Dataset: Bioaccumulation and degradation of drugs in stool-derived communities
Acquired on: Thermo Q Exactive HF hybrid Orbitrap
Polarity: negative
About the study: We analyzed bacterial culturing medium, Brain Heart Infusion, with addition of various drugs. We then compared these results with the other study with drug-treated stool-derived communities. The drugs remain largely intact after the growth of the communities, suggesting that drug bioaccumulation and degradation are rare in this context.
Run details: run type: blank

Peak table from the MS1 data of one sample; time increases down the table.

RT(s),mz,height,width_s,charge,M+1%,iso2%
52,231.029,5.0e4,4,-,-,-
52,190.932,4.9e4,3,-,-,-
52,158.012,4.8e4,3,-,-,-
52,234.947,4.6e4,15,-,-,-
52,263.853,4.1e4,7,-,-,-
52,237.916,3.9e4,6,-,-,-
52,83.049,3.8e4,5,-,-,-
52,295.021,3.7e4,3,-,-,-
52,165.983,3.3e4,2,-,-,-
52,164.016,3.2e4,7,-,-,-
52,177.022,2.2e4,3,-,-,-
52,133.011,2.3e5,4,-,-,-
52,179.014,1.9e5,5,-,-,-
52,151.022,1.1e5,6,-,-,-
52,349.867,8.7e4,8,-,-,-
52,153.015,8.4e4,7,-,-,-
52,203.021,7.9e4,4,-,-,-
52,184.993,5.5e4,8,-,-,-
52,109.010,5.0e4,4,-,-,-
52,194.030,3.8e4,3,-,-,-
52,218.013,3.3e4,3,-,-,-
52,174.926,2.9e4,3,-,-,-
53,132.015,1.2e5,5,-,-,-
53,219.009,7.4e4,18,-,-,-
53,150.023,7.2e4,6,-,-,-
53,216.056,5.1e4,6,-,-,-
53,337.012,3.5e4,2,-,-,-
53,197.022,3.3e4,7,-,-,-
53,189.017,3.2e4,7,-,-,-
53,238.912,1.1e5,7,-,-,-
53,272.971,1.0e5,5,-,-,-
53,335.014,6.0e4,5,-,-,-
53,288.965,4.4e4,10,-,-,-
53,212.985,4.3e4,8,-,-,-
53,218.988,4.0e4,50,-,-,-
53,298.943,3.9e4,3,-,-,-
53,119.024,3.1e4,3,-,-,-
54,138.987,2.3e5,11,-,-,-
54,134.013,1.2e5,3,-,-,-
54,241.033,4.2e4,6,-,-,-
54,247.005,4.0e4,2,-,-,-
54,143.864,3.4e4,9,-,-,-
54,387.842,3.0e4,5,-,-,-
54,379.022,2.7e4,4,-,-,-
54,164.983,5.7e4,6,-,-,-
54,137.990,5.6e4,12,-,-,-
54,145.930,3.6e4,10,-,-,-
54,110.024,3.5e4,6,-,-,-
54,262.942,3.4e4,5,-,-,-
54,188.941,2.9e4,2,-,-,-
54,115.014,2.7e4,2,-,-,-
54,177.040,2.7e4,3,-,-,-
54,326.830,3.0e4,5,-,-,-
54,123.008,2.9e4,3,-,-,-
55,228.883,4.4e4,8,-,-,-
55,174.964,4.1e4,14,-,-,-
55,298.879,3.4e4,3,-,-,-
55,145.086,3.2e4,3,-,-,-
55,159.939,6.4e4,12,-,-,-
55,185.045,6.0e4,12,-,-,-
55,307.856,5.3e4,23,-,-,-
55,103.919,4.9e4,11,-,-,-
55,200.950,3.8e4,8,-,-,-
55,124.954,3.1e4,3,-,-,-
55,252.981,6.5e4,10,-,-,-
55,145.014,4.7e4,5,-,-,-
55,109.010,4.2e4,3,-,-,-
55,109.029,3.5e4,13,-,-,-
55,431.016,2.9e4,3,-,-,-
56,139.986,3.4e4,6,-,-,-
56,265.031,3.9e4,6,-,-,-
56,108.045,3.6e4,3,-,-,-
56,244.959,3.3e4,3,-,-,-
56,329.024,3.3e4,3,-,-,-
56,148.021,3.1e4,6,-,-,-
56,259.119,2.9e4,6,-,-,-
56,433.048,2.7e4,3,-,-,-
56,198.954,4.3e4,9,-,-,-
56,429.037,4.2e4,22,-,-,-
56,145.008,3.3e4,13,-,-,-
56,168.991,3.1e4,2,-,-,-
56,247.020,3.0e4,2,-,-,-
56,121.010,2.9e4,3,-,-,-
57,262.002,5.7e4,52,-,-,-
57,132.015,4.8e4,2,-,-,-
57,166.050,4.3e4,9,-,-,-
57,231.006,3.3e4,4,-,-,-
57,297.018,3.2e4,2,-,-,-
57,161.935,3.1e4,7,-,-,-
57,185.002,2.5e4,5,-,-,-
57,111.008,4.1e4,60,-,-,-
57,91.029,2.9e4,4,-,-,-
57,164.035,2.9e4,4,-,-,-
57,189.076,2.2e4,3,-,-,-
57,137.024,1.3e5,21,-,-,-
57,190.880,4.7e4,19,-,-,-
57,115.020,4.0e4,4,-,-,-
57,174.926,3.3e4,11,-,-,-
58,190.932,4.5e4,4,-,-,-
58,367.021,3.5e4,11,-,-,-
58,183.007,3.0e4,13,-,-,-
58,112.003,2.9e4,6,-,-,-
58,129.975,2.7e4,1,-,-,-
58,369.000,2.5e4,2,-,-,-
58,325.011,4.1e4,2,-,-,-
58,183.128,3.7e4,2,-,-,-
58,609.558,3.4e4,3,-,-,-
58,267.026,3.1e4,3,-,-,-
58,407.034,2.9e4,3,-,-,-
58,188.949,5.3e4,9,-,-,-
58,427.041,3.3e4,6,-,-,-
58,451.039,3.1e4,9,-,-,-
58,275.880,2.8e4,4,-,-,-
58,431.033,2.8e4,2,-,-,-
59,388.841,4.3e4,8,-,-,-
59,247.020,3.8e4,1,-,-,-
59,233.936,3.5e4,3,-,-,-
59,347.016,3.2e4,7,-,-,-
59,359.016,2.7e4,2,-,-,-
59,216.944,2.0e5,4,-,-,-
59,206.988,4.2e4,5,-,-,-
59,192.933,3.5e4,3,-,-,-
59,257.947,3.0e4,3,-,-,-
59,118.040,2.6e4,4,-,-,-
59,185.006,7.5e4,5,-,-,-
59,91.019,6.6e4,3,-,-,-
59,307.020,4.6e4,47,-,-,-
59,77.004,3.9e4,19,-,-,-
59,393.019,2.9e4,1,-,-,-
59,435.028,2.9e4,3,-,-,-
59,112.963,1.9e5,4,-,-,-
59,211.022,4.9e4,7,-,-,-
59,284.932,4.8e4,4,-,-,-
59,293.025,3.7e4,7,-,-,-
59,124.954,3.5e4,5,-,-,-
59,164.996,2.6e4,5,-,-,-
60,242.990,3.2e4,3,-,-,-
60,336.993,3.1e4,5,-,-,-
60,401.006,3.1e4,4,-,-,-
60,242.907,2.8e4,1,-,-,-
60,99.008,1.1e5,5,-,-,-
60,206.915,1.0e5,4,-,-,-
60,99.044,1.6e5,11,-,-,-
60,208.912,4.3e4,2,-,-,-
60,312.172,3.2e4,4,-,-,-
60,184.993,2.8e4,2,-,-,-
60,172.954,4.3e4,2,-,-,-
60,297.017,3.8e4,7,-,-,-
60,320.999,2.6e4,4,-,-,-
61,227.056,5.1e4,10,-,-,-
61,349.049,3.8e4,4,-,-,-
61,417.037,3.5e4,11,-,-,-
61,185.082,3.4e4,3,-,-,-
61,379.022,3.2e4,4,-,-,-
61,387.010,3.2e4,4,-,-,-
61,91.029,3.1e4,4,-,-,-
61,247.082,3.1e4,7,-,-,-
61,82.953,2.9e4,2,-,-,-
61,353.005,2.7e4,6,-,-,-
61,275.014,2.5e4,3,-,-,-
61,269.022,5.3e4,13,-,-,-
61,215.056,4.8e4,13,-,-,-
61,157.011,4.6e4,50,-,-,-
61,139.001,4.3e4,13,-,-,-
61,395.015,4.2e4,3,-,-,-
61,252.994,4.1e4,5,-,-,-
61,399.027,4.0e4,13,-,-,-
61,349.030,3.5e4,10,-,-,-
61,377.024,3.2e4,7,-,-,-
61,393.019,3.1e4,3,-,-,-
61,233.104,3.2e4,3,-,-,-
61,368.999,3.2e4,12,-,-,-
61,296.999,3.1e4,4,-,-,-
61,245.067,3.0e4,6,-,-,-
61,105.018,2.8e4,9,-,-,-
61,298.943,2.8e4,3,-,-,-
61,185.068,2.7e4,2,-,-,-
62,285.909,1.0e5,69,-,-,-
62,388.841,3.6e4,3,-,-,-
62,408.823,3.4e4,11,-,-,-
62,159.029,3.4e4,10,-,-,-
62,461.044,3.0e4,5,-,-,-
62,123.008,2.9e4,10,-,-,-
62,483.046,2.7e4,2,-,-,-
62,120.990,2.6e4,3,-,-,-
62,207.139,5.0e4,21,-,-,-
62,385.012,3.9e4,4,-,-,-
62,229.072,2.6e4,3,-,-,-
63,169.050,8.6e4,9,-,-,-
63,248.999,4.2e4,3,-,-,-
63,162.017,4.0e4,12,-,-,-
63,161.002,3.9e4,7,-,-,-
63,196.022,3.9e4,9,-,-,-
63,325.012,3.6e4,16,-,-,-
63,198.954,3.6e4,3,-,-,-
63,267.026,3.6e4,11,-,-,-
63,203.013,3.6e4,16,-,-,-
63,225.015,3.1e4,5,-,-,-
63,391.023,2.8e4,2,-,-,-
63,97.065,2.7e4,3,-,-,-
